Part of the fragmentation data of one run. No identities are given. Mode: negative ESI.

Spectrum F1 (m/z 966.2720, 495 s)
ABUNDANT (> 50 %): 194.944 | LESS ABUNDANT (10–50 %): 176.925; 280.027; 378.013; 561.056; 600.112; 646.162; 707.218; 744.132; 767.218; 767.242; 782.099; 782.972; 783.070; 868.089

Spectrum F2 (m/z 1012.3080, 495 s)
ABUNDANT (> 50 %): 829.241; 1012.300; 646.176 | LESS ABUNDANT (10–50 %): 811.236; 628.155; 280.041 | LOW ABUNDANCE (≤ 10 %): 96.972; 830.228; 463.094; 628.180; 829.087; 830.204; 966.234; 966.304; 994.271; 1009.084

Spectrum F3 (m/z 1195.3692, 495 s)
ABUNDANT (> 50 %): 1195.364 | LESS ABUNDANT (10–50 %): 1012.278; 829.220; 994.293 | LOW ABUNDANCE (≤ 10 %): 280.039; 628.145; 811.216; 1177.375; 646.144; 811.176; 812.233; 829.265; 994.342; 1013.275; 1013.302; 1177.312; 1182.805

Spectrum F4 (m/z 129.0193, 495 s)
ABUNDANT (> 50 %): 78.958

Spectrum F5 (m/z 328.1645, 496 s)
ABUNDANT (> 50 %): 145.099 | LESS ABUNDANT (10–50 %): 78.959; 96.971; 111.011 | LOW ABUNDANCE (≤ 10 %): 222.055; 100.005; 112.009; 118.956; 128.032; 154.009; 154.996; 168.044; 172.033; 172.042; 175.007; 185.053; 266.058

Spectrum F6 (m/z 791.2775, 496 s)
ABUNDANT (> 50 %): 242.079; 628.166 | LESS ABUNDANT (10–50 %): 145.097; 306.042; 168.041; 445.096; 425.100; 426.030 | LOW ABUNDANCE (≤ 10 %): 78.956; 122.983; 202.951; 262.025; 280.034; 351.108; 424.961; 425.077; 425.146; 548.167; 608.200; 646.137; 731.240

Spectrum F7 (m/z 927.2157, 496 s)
ABUNDANT (> 50 %): 744.143; 194.946; 829.224; 646.155 | LESS ABUNDANT (10–50 %): 378.015; 280.036; 176.931; 561.099; 628.162; 242.084; 543.060; 543.080; 561.079; 726.127 | LOW ABUNDANCE (≤ 10 %): 96.964; 168.041; 306.042; 360.010; 628.134; 628.187; 745.125; 830.253; 242.099; 281.027; 351.097; 426.016; 463.085; 647.155

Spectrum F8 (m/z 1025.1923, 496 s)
ABUNDANT (> 50 %): 744.140; 927.204 | LESS ABUNDANT (10–50 %): 842.113; 646.162; 829.241; 176.939; 194.942; 726.123; 829.208; 1025.181; 280.029; 378.007; 928.215; 928.257 | LOW ABUNDANCE (≤ 10 %): 96.973; 543.044; 561.073; 628.152; 646.191; 659.066; 726.150; 745.179; 909.203; 928.232; 965.117; 965.160

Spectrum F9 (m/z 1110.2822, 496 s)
ABUNDANT (> 50 %): 1110.280; 927.213; 1012.314 | LESS ABUNDANT (10–50 %): 829.233; 744.140; 829.208; 909.181 | LOW ABUNDANCE (≤ 10 %): 96.968; 194.940; 280.022; 646.173; 726.120; 726.142; 811.212; 811.244; 909.249; 928.180; 947.142; 994.293; 1009.138; 1013.293; 280.036; 378.002; 628.155; 646.144; 826.609; 1013.351; 1092.248

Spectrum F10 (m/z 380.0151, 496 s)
ABUNDANT (> 50 %): 78.962 | LESS ABUNDANT (10–50 %): 282.039; 158.929; 96.972 | LOW ABUNDANCE (≤ 10 %): 111.008; 143.046; 176.931; 299.864; 300.051; 361.994

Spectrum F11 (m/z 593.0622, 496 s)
ABUNDANT (> 50 %): 338.041; 272.090; 282.034; 282.048; 306.071; 495.091 | LESS ABUNDANT (10–50 %): 78.957; 96.965; 158.924; 254.074; 304.056; 319.960; 338.015; 338.067; 575.051

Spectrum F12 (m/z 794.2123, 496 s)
ABUNDANT (> 50 %): 611.139 | LESS ABUNDANT (10–50 %): 611.174; 306.074; 128.033; 306.086; 338.041; 612.147; 612.175; 629.128

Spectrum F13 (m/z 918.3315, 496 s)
ABUNDANT (> 50 %): 918.327 | LOW ABUNDANCE (≤ 10 %): 611.136; 900.306; 900.331; 744.140; 826.282; 253.089; 280.037; 369.046; 514.108; 826.221; 900.264; 915.446

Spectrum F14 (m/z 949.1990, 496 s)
ABUNDANT (> 50 %): 766.129; 565.051; 583.051; 583.082; 918.352 | LESS ABUNDANT (10–50 %): 748.116; 918.297; 96.978; 381.982; 399.985; 565.014; 611.118; 748.070; 748.158; 827.251; 931.201

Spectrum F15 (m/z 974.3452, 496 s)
ABUNDANT (> 50 %): 811.208; 914.324 | LESS ABUNDANT (10–50 %): 628.145; 628.166; 731.263; 811.185; 583.048; 855.241; 855.270; 914.367; 918.327; 974.332 | LOW ABUNDANCE (≤ 10 %): 242.077; 290.088; 306.042; 425.065; 565.031; 609.081; 672.168; 731.233; 731.297; 791.116; 791.278; 792.144; 812.225; 829.209; 914.299; 915.306

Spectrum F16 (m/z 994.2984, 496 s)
ABUNDANT (> 50 %): 994.302; 811.217 | LESS ABUNDANT (10–50 %): 628.141; 628.166; 811.257 | LOW ABUNDANCE (≤ 10 %): 445.076; 445.097; 543.283; 812.241; 914.299

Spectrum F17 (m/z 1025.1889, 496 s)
ABUNDANT (> 50 %): 927.196; 744.144 | LESS ABUNDANT (10–50 %): 829.221; 194.950; 927.153; 561.073; 646.173; 726.139; 829.237; 928.223; 176.940; 378.018; 659.063; 829.176; 842.085 | LOW ABUNDANCE (≤ 10 %): 96.969; 280.034; 628.148; 726.154; 811.189; 824.098; 842.130; 909.194; 965.139; 994.258

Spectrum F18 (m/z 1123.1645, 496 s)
ABUNDANT (> 50 %): 927.205; 1025.172; 1025.222 | LESS ABUNDANT (10–50 %): 744.140; 842.072; 842.117; 927.158; 1123.151; 194.940; 377.996; 403.003; 744.128; 744.155; 829.213; 842.166; 949.224; 1026.167

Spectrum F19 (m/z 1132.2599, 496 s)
ABUNDANT (> 50 %): 1132.248 | LESS ABUNDANT (10–50 %): 931.150; 949.154; 949.198; 1114.245; 766.110; 766.133; 949.098; 949.176; 949.245; 950.185; 1034.203; 1114.268

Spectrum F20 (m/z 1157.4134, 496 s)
ABUNDANT (> 50 %): 1097.386; 994.284; 1097.358 | LESS ABUNDANT (10–50 %): 914.316; 974.297; 994.315; 1038.297; 1038.329; 1132.244; 194.946; 425.085; 628.127; 811.221; 915.336; 974.148; 974.411; 1038.247; 1038.397; 1039.330; 1098.397

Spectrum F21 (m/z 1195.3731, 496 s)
ABUNDANT (> 50 %): 1195.384; 1012.269 | LESS ABUNDANT (10–50 %): 829.245; 994.280 | LOW ABUNDANCE (≤ 10 %): 280.032; 646.162; 811.237; 994.320; 1013.267; 1097.368; 463.097; 994.240; 1009.111; 1012.211; 1013.240; 1013.302; 1097.386; 1136.309; 1177.317

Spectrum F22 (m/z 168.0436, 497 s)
ABUNDANT (> 50 %): 78.961

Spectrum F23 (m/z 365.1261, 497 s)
ABUNDANT (> 50 %): 78.958 | LESS ABUNDANT (10–50 %): 59.015 | LOW ABUNDANCE (≤ 10 %): 168.044; 96.971; 122.982

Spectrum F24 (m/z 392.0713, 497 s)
ABUNDANT (> 50 %): 96.968; 78.959 | LESS ABUNDANT (10–50 %): 158.927

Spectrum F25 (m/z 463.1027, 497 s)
ABUNDANT (> 50 %): 96.969 | LESS ABUNDANT (10–50 %): 78.958 | LOW ABUNDANCE (≤ 10 %): 280.037; 304.061; 105.997; 122.987; 128.038; 143.043; 162.001; 168.046; 177.032; 197.055; 210.097; 305.062; 306.059

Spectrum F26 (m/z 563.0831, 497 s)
ABUNDANT (> 50 %): 96.972; 380.018 | LESS ABUNDANT (10–50 %): 282.027; 78.959; 280.034; 158.920; 176.939; 194.940; 196.946; 282.055; 304.059; 402.989

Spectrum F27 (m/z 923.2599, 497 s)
ABUNDANT (> 50 %): 740.197 | LESS ABUNDANT (10–50 %): 381.987; 96.968; 381.963; 425.995; 426.013; 722.172; 740.228

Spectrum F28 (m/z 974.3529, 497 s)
ABUNDANT (> 50 %): 811.217; 628.152 | LESS ABUNDANT (10–50 %): 914.337; 672.168; 242.079; 306.042; 351.105; 731.244; 740.178; 791.274; 812.221; 855.245; 914.273 | LOW ABUNDANCE (≤ 10 %): 202.953; 280.030; 425.056; 425.097; 426.027; 445.088; 608.024; 628.102; 646.180; 672.146; 672.190; 791.199; 792.140; 811.148; 843.231

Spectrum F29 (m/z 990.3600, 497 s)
ABUNDANT (> 50 %): 972.337; 972.364 | LESS ABUNDANT (10–50 %): 242.084; 628.127; 807.132; 808.118; 811.193; 914.316; 972.294

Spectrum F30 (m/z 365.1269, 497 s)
ABUNDANT (> 50 %): 78.958 | LESS ABUNDANT (10–50 %): 168.044; 182.053; 111.009

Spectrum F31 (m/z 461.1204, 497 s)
ABUNDANT (> 50 %): 168.046; 143.048; 272.090 | LESS ABUNDANT (10–50 %): 304.059; 306.064; 339.124; 433.096; 128.030; 210.083; 254.069; 306.091

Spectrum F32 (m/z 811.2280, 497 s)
ABUNDANT (> 50 %): 740.197; 628.166 | LESS ABUNDANT (10–50 %): 445.076; 445.106; 811.237; 740.243 | LOW ABUNDANCE (≤ 10 %): 202.951; 306.084; 386.007; 467.091; 611.132; 629.160; 741.169; 248.012; 280.034; 383.098; 401.124; 433.101; 434.096; 435.113; 628.032; 632.473; 722.154; 722.214; 741.211

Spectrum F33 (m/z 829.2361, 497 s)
ABUNDANT (> 50 %): 280.044 | LESS ABUNDANT (10–50 %): 646.173; 96.971; 463.094; 628.148 | LOW ABUNDANCE (≤ 10 %): 445.088; 78.961; 281.044; 294.062; 740.201

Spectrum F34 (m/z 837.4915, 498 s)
ABUNDANT (> 50 %): 280.032 | LESS ABUNDANT (10–50 %): 837.488; 96.971; 646.184 | LOW ABUNDANCE (≤ 10 %): 445.088; 628.155; 168.042; 463.082; 646.144; 708.433; 829.233

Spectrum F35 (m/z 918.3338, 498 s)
ABUNDANT (> 50 %): 918.340 | LESS ABUNDANT (10–50 %): 837.480 | LOW ABUNDANCE (≤ 10 %): 837.504; 280.037; 900.315; 463.085; 744.132; 826.266; 826.298; 900.294; 901.306

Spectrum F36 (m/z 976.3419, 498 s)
ABUNDANT (> 50 %): 976.338 | LOW ABUNDANCE (≤ 10 %): 958.337; 918.335; 958.289; 611.139; 861.305; 916.335; 919.332; 959.320; 194.942; 280.025; 426.027; 611.108; 629.163; 794.198; 794.214; 813.203; 813.231; 826.225; 837.471; 885.364; 914.324; 918.280; 973.227; 973.254; 973.297

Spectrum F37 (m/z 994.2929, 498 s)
ABUNDANT (> 50 %): 811.221 | LESS ABUNDANT (10–50 %): 628.177; 976.307; 976.333; 628.131; 708.108; 976.373; 977.339; 445.079; 539.047; 722.165; 811.109; 812.194; 900.306; 918.318; 977.313; 977.326; 991.252; 992.389; 992.695

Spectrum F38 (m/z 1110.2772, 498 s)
ABUNDANT (> 50 %): 1012.305 | LESS ABUNDANT (10–50 %): 927.201; 829.225; 744.132; 744.167; 829.205; 194.948; 646.162; 726.139; 909.190; 976.351 | LOW ABUNDANCE (≤ 10 %): 280.039; 811.241; 829.273; 928.211; 1013.271; 78.953; 96.967; 258.175; 561.066; 628.138; 628.162; 909.241; 927.115; 928.181; 976.311; 994.276; 1013.329

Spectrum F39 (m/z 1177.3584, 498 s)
ABUNDANT (> 50 %): 994.284 | LESS ABUNDANT (10–50 %): 994.342; 1012.274; 811.213; 811.241; 829.233; 927.196; 1110.248 | LOW ABUNDANCE (≤ 10 %): 460.546; 628.152; 744.132; 829.261; 976.338; 977.343; 994.134; 994.214; 995.264; 1079.350; 1110.384; 1110.417; 1141.212; 1173.627

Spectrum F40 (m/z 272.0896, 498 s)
ABUNDANT (> 50 %): 78.961 | LESS ABUNDANT (10–50 %): 59.014 | LOW ABUNDANCE (≤ 10 %): 96.972; 168.039; 122.988; 74.027; 99.055; 143.046

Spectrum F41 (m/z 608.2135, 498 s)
ABUNDANT (> 50 %): 168.042; 242.082 | LESS ABUNDANT (10–50 %): 59.015 | LOW ABUNDANCE (≤ 10 %): 122.985; 78.956; 425.071; 280.032; 304.069; 306.047; 96.969; 202.949; 272.092; 425.054; 445.079

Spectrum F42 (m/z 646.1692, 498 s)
ABUNDANT (> 50 %): 280.037; 96.971 | LESS ABUNDANT (10–50 %): 78.961 | LOW ABUNDANCE (≤ 10 %): 168.041; 242.079; 463.085

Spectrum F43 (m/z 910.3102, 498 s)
ABUNDANT (> 50 %): 280.039 | LESS ABUNDANT (10–50 %): 96.969; 668.149; 748.128; 851.227; 609.088; 727.150; 851.165 | LOW ABUNDANCE (≤ 10 %): 78.966; 463.094; 545.030; 565.047; 650.126; 668.109; 727.003; 728.227; 728.303; 792.148; 851.194

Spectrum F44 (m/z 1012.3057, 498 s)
ABUNDANT (> 50 %): 829.233; 1012.301; 646.173 | LESS ABUNDANT (10–50 %): 280.032; 628.155; 811.229 | LOW ABUNDANCE (≤ 10 %): 830.245; 96.971; 628.187; 463.100; 994.307; 445.088; 647.163; 812.214; 830.281; 910.297

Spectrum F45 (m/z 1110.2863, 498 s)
ABUNDANT (> 50 %): 1012.314; 927.209 | LESS ABUNDANT (10–50 %): 744.140; 829.233; 194.942; 909.203; 646.159; 811.205; 1013.307 | LOW ABUNDANCE (≤ 10 %): 176.937; 194.958; 280.032; 378.010; 628.173; 726.105; 726.162; 928.189; 1050.253; 79.065; 378.032; 646.134; 646.198; 811.181; 811.233; 830.261; 928.241; 1050.280; 1092.249

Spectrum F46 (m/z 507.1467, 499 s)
ABUNDANT (> 50 %): 141.017 | LESS ABUNDANT (10–50 %): 59.016; 111.008; 191.019; 204.988; 409.022; 96.968; 111.017; 122.982; 158.920; 168.039; 226.062; 409.005; 507.151 | LOW ABUNDANCE (≤ 10 %): 78.957; 158.938; 168.046; 176.929; 176.942; 178.982; 223.090; 224.101; 224.116; 224.926; 225.855; 226.235; 269.980; 273.966

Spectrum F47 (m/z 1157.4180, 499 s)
ABUNDANT (> 50 %): 1097.368 | LESS ABUNDANT (10–50 %): 994.307; 994.267; 1038.334; 811.221; 914.299; 194.942; 811.197; 855.254; 1038.365; 1098.388 | LOW ABUNDANCE (≤ 10 %): 994.209; 425.077; 628.177; 914.337; 974.170; 974.249; 975.219; 975.254; 1097.303; 1098.430; 78.959; 96.965; 280.037; 306.052; 594.950; 792.136; 825.204

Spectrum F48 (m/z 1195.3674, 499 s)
ABUNDANT (> 50 %): 1195.375; 1012.292 | LESS ABUNDANT (10–50 %): 994.271 | LOW ABUNDANCE (≤ 10 %): 829.245; 811.217; 1177.351; 280.039; 1013.289; 646.198; 628.173; 1177.390; 1191.583; 628.152; 811.257; 829.298; 995.282; 1013.245; 1026.293; 1097.373; 1097.433

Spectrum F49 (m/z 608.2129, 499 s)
ABUNDANT (> 50 %): 168.043; 242.086 | LESS ABUNDANT (10–50 %): 59.015 | LOW ABUNDANCE (≤ 10 %): 78.959; 96.969; 122.991; 280.041; 304.066; 306.054; 386.996; 425.094; 445.082

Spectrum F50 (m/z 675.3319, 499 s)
ABUNDANT (> 50 %): 242.082; 168.041; 675.334 | LESS ABUNDANT (10–50 %): 560.301 | LOW ABUNDANCE (≤ 10 %): 59.013; 96.975; 169.040; 280.030; 308.979; 425.068; 425.091; 492.141; 608.079

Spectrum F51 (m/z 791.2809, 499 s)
ABUNDANT (> 50 %): 242.084; 628.163 | LESS ABUNDANT (10–50 %): 306.042; 168.041; 445.088; 548.187; 646.177 | LOW ABUNDANCE (≤ 10 %): 351.119; 365.126; 425.086; 426.016; 608.194; 731.252; 78.957; 122.980; 242.108; 280.034; 351.100; 366.128; 424.975; 425.132; 445.120; 446.093; 608.014; 629.139; 644.207

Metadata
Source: Homo sapiens
Acquired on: ABI Sciex 6600 TripleTOF
Study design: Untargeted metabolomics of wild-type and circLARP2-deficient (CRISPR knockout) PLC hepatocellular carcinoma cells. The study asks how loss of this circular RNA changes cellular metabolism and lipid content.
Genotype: circLARP2 knockout
Material: Cultured cells
Strain: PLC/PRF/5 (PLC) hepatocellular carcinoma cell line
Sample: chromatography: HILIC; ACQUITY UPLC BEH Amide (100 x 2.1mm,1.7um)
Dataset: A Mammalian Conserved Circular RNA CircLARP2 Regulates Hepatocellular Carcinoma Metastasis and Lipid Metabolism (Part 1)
